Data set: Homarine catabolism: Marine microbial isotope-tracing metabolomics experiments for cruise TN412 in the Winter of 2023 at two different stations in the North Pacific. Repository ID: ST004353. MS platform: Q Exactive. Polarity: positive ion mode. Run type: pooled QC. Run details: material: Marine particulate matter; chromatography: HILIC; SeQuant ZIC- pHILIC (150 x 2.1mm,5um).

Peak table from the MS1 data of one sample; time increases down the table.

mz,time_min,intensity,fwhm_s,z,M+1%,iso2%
344.041,11.21,1.1e5,25,-,-,-
365.550,11.21,1.1e5,23,-,-,-
421.549,11.21,8.3e4,15,-,-,-
341.045,11.21,7.9e4,21,-,-,-
554.557,11.21,6.8e4,14,-,-,-
580.559,11.21,5.9e4,15,-,-,-
873.574,11.21,5.9e4,8,1,88,-
452.045,11.21,5.6e4,29,-,-,-
314.544,11.21,4.7e4,18,-,-,-
738.570,11.21,4.6e4,17,-,-,-
869.080,11.21,4.3e4,17,-,-,-
555.555,11.21,4.1e4,21,-,-,-
819.074,11.21,3.8e4,21,-,-,-
577.563,11.21,3.7e4,17,-,-,-
550.063,11.23,3.5e5,21,-,-,-
607.060,11.23,3.2e5,26,1,44,59
605.063,11.23,3.2e5,25,-,-,-
503.051,11.23,3.2e5,27,-,-,-
660.064,11.23,2.6e5,26,1,17,85
450.048,11.23,2.6e5,26,-,-,-
658.067,11.23,2.5e5,27,-,-,-
872.077,11.23,2.0e5,21,-,-,-
603.066,11.23,1.8e5,23,-,-,-
417.555,11.23,1.3e5,21,-,-,-
871.078,11.23,1.2e5,22,-,-,-
337.051,11.23,1.2e5,12,-,-,-
420.550,11.23,1.1e5,23,-,-,-
472.555,11.23,1.1e5,21,-,-,-
549.065,11.23,1.1e5,21,-,-,-
364.552,11.23,1.0e5,21,-,-,-
195.069,11.23,1.0e5,11,-,-,-
664.057,11.23,9.9e4,22,-,-,-
552.559,11.23,9.4e4,17,-,-,-
713.566,11.23,9.4e4,18,-,-,-
711.569,11.23,8.9e4,5,-,-,-
470.558,11.23,7.9e4,9,-,-,-
558.051,11.23,7.4e4,10,-,-,-
397.045,11.23,7.0e4,25,-,-,-
710.570,11.23,6.3e4,10,-,-,-
527.556,11.23,6.0e4,5,-,-,-
367.548,11.23,5.6e4,13,-,-,-
740.566,11.23,5.6e4,9,-,-,-
525.559,11.23,5.0e4,26,-,-,-
309.552,11.23,3.6e4,13,-,-,-
817.076,11.23,3.1e4,13,-,-,-
556.054,11.24,3.2e5,21,-,-,-
395.047,11.24,2.5e5,21,-,-,-
875.072,11.24,2.4e5,14,1,66,43
873.075,11.24,2.3e5,15,-,-,-
419.552,11.24,2.1e5,13,-,-,-
418.553,11.24,2.0e5,21,-,-,-
339.048,11.24,1.8e5,23,-,-,-
366.549,11.24,1.4e5,7,-,-,-
312.547,11.24,1.2e5,18,-,-,-
505.048,11.24,1.0e5,21,-,-,-
392.051,11.24,1.0e5,14,-,-,-
553.558,11.24,9.9e4,19,-,-,-
714.565,11.24,9.5e4,20,-,-,-
611.054,11.24,8.2e4,16,-,-,-
416.556,11.24,7.8e4,21,-,-,-
712.568,11.24,7.0e4,22,-,-,-
524.560,11.24,6.7e4,7,-,-,-
526.557,11.24,6.0e4,13,-,-,-
579.560,11.24,5.7e4,13,-,-,-
363.553,11.24,5.7e4,19,-,-,-
390.055,11.24,5.4e4,9,-,-,-
872.575,11.24,4.9e4,14,-,-,-
368.546,11.24,4.9e4,12,-,-,-
548.066,11.24,4.9e4,22,-,-,-
578.562,11.24,4.7e4,18,-,-,-
581.557,11.24,4.5e4,11,-,-,-
94.547,11.24,4.1e4,17,-,-,-
654.072,11.24,3.8e4,27,-,-,-
725.049,11.24,3.1e4,13,-,-,-
287.044,11.26,3.2e5,26,-,-,-
656.070,11.26,1.4e5,25,-,-,-
311.548,11.26,1.2e5,21,-,-,-
347.145,11.26,1.0e5,13,-,-,-
71.038,11.26,1.0e5,23,-,-,-
870.079,11.26,9.8e4,15,-,-,-
88.064,11.26,7.1e4,20,-,-,-
97.089,11.26,6.4e4,40,-,-,-
551.561,11.26,6.3e4,26,-,-,-
183.984,11.26,4.9e4,35,-,-,-
181.986,11.26,4.5e4,17,-,-,-
475.550,11.26,4.2e4,10,-,-,-
73.035,11.26,3.9e4,19,-,-,-
82.066,11.26,3.3e4,15,-,-,-
495.063,11.27,2.5e5,27,-,-,-
874.074,11.27,2.5e5,13,-,-,-
606.061,11.27,2.3e5,21,-,-,-
181.038,11.27,2.1e5,29,-,-,-
500.055,11.27,9.6e4,18,-,-,-
443.058,11.27,5.9e4,21,-,-,-
474.552,11.27,5.8e4,13,-,-,-
741.565,11.27,5.0e4,14,-,-,-
550.562,11.27,3.6e4,23,-,-,-
871.575,11.27,3.1e4,14,-,-,-
313.546,11.29,7.3e4,21,-,-,-
739.568,11.29,6.3e4,10,-,-,-
